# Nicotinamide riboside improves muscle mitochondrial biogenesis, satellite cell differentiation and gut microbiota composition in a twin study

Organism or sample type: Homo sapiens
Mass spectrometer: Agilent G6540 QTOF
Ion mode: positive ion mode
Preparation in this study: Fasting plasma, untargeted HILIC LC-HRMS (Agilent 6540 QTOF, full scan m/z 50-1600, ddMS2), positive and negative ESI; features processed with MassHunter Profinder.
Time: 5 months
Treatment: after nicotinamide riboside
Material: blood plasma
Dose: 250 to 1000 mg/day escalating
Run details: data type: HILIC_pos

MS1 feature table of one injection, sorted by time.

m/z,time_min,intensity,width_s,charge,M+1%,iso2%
234.222,1.27,5.9e2,40,-,-,-
576.403,1.27,4.5e2,5,-,-,-
598.386,1.28,1.1e3,3,-,-,-
195.147,1.28,7.4e2,7,-,-,-
290.285,1.28,5.4e2,29,-,-,-
1277.902,1.28,5.3e2,4,1,63,-
515.414,1.28,5.1e2,13,-,-,-
364.307,1.28,5.0e2,4,-,-,-
148.112,1.28,4.9e2,9,-,-,-
1303.917,1.28,4.3e2,6,-,-,-
142.098,1.28,4.3e2,15,-,-,-
1305.927,1.28,4.0e2,5,-,-,-
566.455,1.29,1.5e3,4,1,47,-
466.329,1.29,1.2e3,4,-,-,-
585.228,1.29,1.0e3,4,1,48,-
590.455,1.29,9.8e2,5,1,46,-
1038.658,1.29,9.7e2,5,-,-,-
152.071,1.29,5.2e2,5,-,-,-
131.162,1.29,5.0e2,7,-,-,-
347.317,1.29,4.4e2,6,-,-,-
503.338,1.29,4.2e2,2,-,-,-
595.257,1.30,1.2e3,4,1,60,-
128.082,1.30,1.2e3,2,-,-,-
453.397,1.30,9.7e2,15,-,-,-
390.119,1.30,8.5e2,4,-,-,-
226.181,1.30,7.7e2,5,-,-,-
322.284,1.30,7.5e2,20,-,-,-
199.129,1.30,7.1e2,21,-,-,-
171.150,1.30,6.5e2,12,-,-,-
1255.923,1.30,6.2e2,2,-,-,-
1080.558,1.30,5.3e2,2,-,-,-
1253.898,1.30,4.8e2,3,1,85,-
230.176,1.30,4.8e2,6,-,-,-
732.550,1.31,7.2e2,8,-,-,-
176.143,1.31,4.4e2,5,-,-,-
440.358,1.31,4.0e2,6,-,-,-
754.351,1.31,4.0e2,5,-,-,-
590.323,1.32,1.8e3,2,-,-,-
1061.657,1.32,1.2e3,3,1,64,-
1135.673,1.32,1.1e3,2,1,73,-
606.294,1.32,5.9e2,4,-,-,-
168.122,1.32,5.1e2,2,-,-,-
440.385,1.32,4.7e2,9,-,-,-
575.382,1.32,4.4e2,5,-,-,-
720.568,1.32,4.3e2,5,-,-,-
212.176,1.32,4.1e2,5,-,-,-
1037.657,1.33,1.4e3,6,-,-,-
272.186,1.33,1.3e3,3,-,-,-
582.295,1.33,1.2e3,2,-,-,-
336.313,1.33,9.4e2,8,-,-,-
167.094,1.33,8.9e2,2,-,-,-
679.512,1.33,8.2e2,6,-,-,-
691.542,1.33,5.8e2,4,-,-,-
365.344,1.33,5.6e2,9,-,-,-
590.378,1.33,5.4e2,4,-,-,-
516.306,1.33,5.0e2,3,-,-,-
689.525,1.33,4.7e2,3,-,-,-
584.307,1.33,4.4e2,3,-,-,-
119.088,1.33,3.7e2,16,-,-,-
217.015,1.34,1.8e3,6,-,-,-
562.326,1.34,1.6e3,5,1,44,-
776.514,1.34,8.2e2,6,1,44,-
363.309,1.34,5.4e2,8,-,-,-
623.287,1.34,4.9e2,5,-,-,-
1105.651,1.34,4.3e2,3,-,-,-
208.170,1.34,3.7e2,6,-,-,-
506.359,1.36,1.9e3,6,1,40,-
1592.069,1.36,1.3e3,3,1,67,-
136.049,1.36,1.1e3,4,-,-,-
557.446,1.36,5.4e2,7,-,-,-
231.145,1.36,4.8e2,3,-,-,-
1589.049,1.37,1.4e3,4,1,86,-
139.051,1.37,9.5e2,5,-,-,-
381.341,1.37,8.0e2,44,-,-,-
585.477,1.37,5.6e2,49,-,-,-
152.022,1.37,5.4e2,4,-,-,-
72.044,1.37,5.3e2,4,-,-,-
169.099,1.37,4.9e2,4,-,-,-
1587.039,1.38,6.6e2,4,-,-,-
302.198,1.38,6.0e2,3,-,-,-
528.435,1.38,5.5e2,11,-,-,-
1083.673,1.38,4.7e2,3,-,-,-
1098.631,1.38,4.6e2,2,-,-,-
339.290,1.38,4.3e2,5,-,-,-
396.163,1.39,1.2e3,3,-,-,-
534.353,1.39,9.4e2,7,-,-,-
621.273,1.39,7.2e2,3,-,-,-
1053.693,1.39,6.5e2,3,-,-,-
356.191,1.39,3.9e2,4,-,-,-
350.182,1.40,1.0e3,2,-,-,-
580.409,1.40,8.4e2,4,-,-,-
532.340,1.40,8.4e2,4,-,-,-
523.071,1.40,7.1e2,4,-,-,-
151.062,1.40,6.2e2,3,-,-,-
1585.020,1.40,6.0e2,2,-,-,-
1085.655,1.40,5.8e2,7,-,-,-
1051.677,1.40,5.1e2,3,-,-,-
585.271,1.41,1.7e3,5,1,45,-
1563.035,1.41,1.6e3,2,1,81,100
988.647,1.41,9.7e2,3,-,-,-
1104.605,1.41,8.6e2,2,-,-,-
619.257,1.41,7.4e2,4,-,-,-
1559.005,1.42,1.6e3,2,1,85,-
337.273,1.42,9.1e2,3,-,-,-
1277.899,1.42,6.4e2,6,-,-,-
1279.922,1.42,5.3e2,7,1,81,-
1303.917,1.42,4.1e2,6,-,-,-
963.640,1.43,1.4e3,3,-,-,-
578.392,1.43,1.1e3,3,-,-,-
1054.633,1.43,9.3e2,3,1,87,-
1080.607,1.43,8.7e2,4,-,-,-
1068.585,1.43,4.8e2,4,1,73,-
1279.906,1.43,4.7e2,7,-,-,-
1305.935,1.43,4.0e2,7,-,-,-
162.128,1.43,3.8e2,7,-,-,-
497.179,1.44,9.1e2,5,-,-,-
1532.989,1.44,8.3e2,4,1,102,-
582.421,1.44,5.4e2,3,-,-,-
782.463,1.44,4.6e2,4,-,-,-
670.325,1.44,3.8e2,6,-,-,-
313.274,1.45,1.8e3,4,-,-,-
104.108,1.45,1.0e3,4,-,-,-
1031.133,1.45,9.8e2,4,2,115,-
1030.124,1.45,7.7e2,4,-,-,-
1255.918,1.45,6.7e2,6,1,53,-
283.240,1.45,6.2e2,4,-,-,-
771.969,1.45,6.1e2,4,-,-,-
671.327,1.45,4.4e2,2,-,-,-
1508.987,1.47,1.7e3,4,1,63,-
1029.631,1.47,1.3e3,4,-,-,-
770.464,1.47,6.8e2,3,2,137,-
1278.298,1.47,5.6e2,3,-,-,-
1266.302,1.47,4.9e2,2,-,-,-
599.441,1.47,4.3e2,2,-,-,-
1018.130,1.48,1.8e3,2,1,64,35
1044.588,1.48,1.3e3,5,1,65,-
1484.990,1.48,1.0e3,3,1,70,-
673.323,1.48,3.7e2,5,-,-,-
1011.642,1.49,1.3e3,3,1,75,-
86.071,1.49,9.0e2,5,-,-,-
1080.564,1.49,6.9e2,3,-,-,-
1253.906,1.49,6.1e2,7,-,-,-
384.774,1.49,5.9e2,5,-,-,-
208.133,1.49,5.2e2,10,-,-,-
688.520,1.49,5.0e2,7,-,-,-
595.256,1.50,1.6e3,5,1,46,-
506.354,1.50,9.5e2,4,-,-,-
513.419,1.50,9.4e2,10,-,-,-
506.324,1.50,9.1e2,4,1,38,-
1035.643,1.50,6.2e2,6,-,-,-
1042.578,1.50,5.3e2,4,-,-,-
975.650,1.51,1.8e3,4,-,-,-
1001.666,1.51,1.3e3,5,1,70,-
532.280,1.51,1.1e3,4,-,-,-
59.060,1.51,8.6e2,5,-,-,-
585.230,1.51,8.2e2,2,-,-,-
574.317,1.51,7.7e2,8,1,35,-
453.347,1.51,4.6e2,9,-,-,-
640.318,1.52,1.6e3,4,1,32,-
504.306,1.52,1.3e3,4,-,-,-
319.284,1.52,6.2e2,15,-,-,-
834.602,1.52,5.3e2,10,1,73,-
999.654,1.52,4.8e2,7,-,-,-
631.178,1.52,4.6e2,7,-,-,-
133.077,1.52,3.7e2,6,-,-,-
266.139,1.53,1.8e3,3,-,-,-
136.049,1.53,6.2e2,11,-,-,-
282.278,1.53,4.9e2,9,-,-,-
286.104,1.54,2.0e3,4,-,-,-
159.028,1.54,1.5e3,3,-,-,-
181.084,1.54,1.2e3,4,-,-,-
480.310,1.54,9.8e2,4,-,-,-
711.103,1.54,7.9e2,4,-,-,-
813.011,1.54,5.3e2,3,-,-,-
364.306,1.54,4.3e2,8,-,-,-
154.061,1.55,1.6e3,3,-,-,-
557.444,1.55,6.2e2,19,-,-,-
257.223,1.55,5.1e2,8,-,-,-
601.471,1.55,4.7e2,21,-,-,-
170.092,1.55,4.4e2,3,-,-,-
659.514,1.55,3.8e2,20,-,-,-
244.190,1.56,1.3e3,6,-,-,-
480.345,1.56,1.2e3,4,-,-,-
336.319,1.56,9.7e2,10,-,-,-
301.119,1.56,7.1e2,2,-,-,-
935.609,1.57,1.4e3,2,-,-,-
506.264,1.57,7.2e2,4,-,-,-
434.200,1.57,6.0e2,4,-,-,-
450.297,1.57,6.0e2,3,-,-,-
188.127,1.57,5.1e2,4,-,-,-
155.117,1.57,5.1e2,6,-,-,-
290.285,1.57,4.2e2,6,-,-,-
528.432,1.57,4.1e2,9,-,-,-
352.316,1.57,4.1e2,4,-,-,-
199.131,1.58,6.6e2,7,-,-,-
229.198,1.58,6.2e2,3,-,-,-
347.315,1.58,5.2e2,14,-,-,-
629.177,1.58,4.9e2,4,-,-,-
146.028,1.59,7.4e2,5,-,-,-
347.233,1.59,6.6e2,5,-,-,-
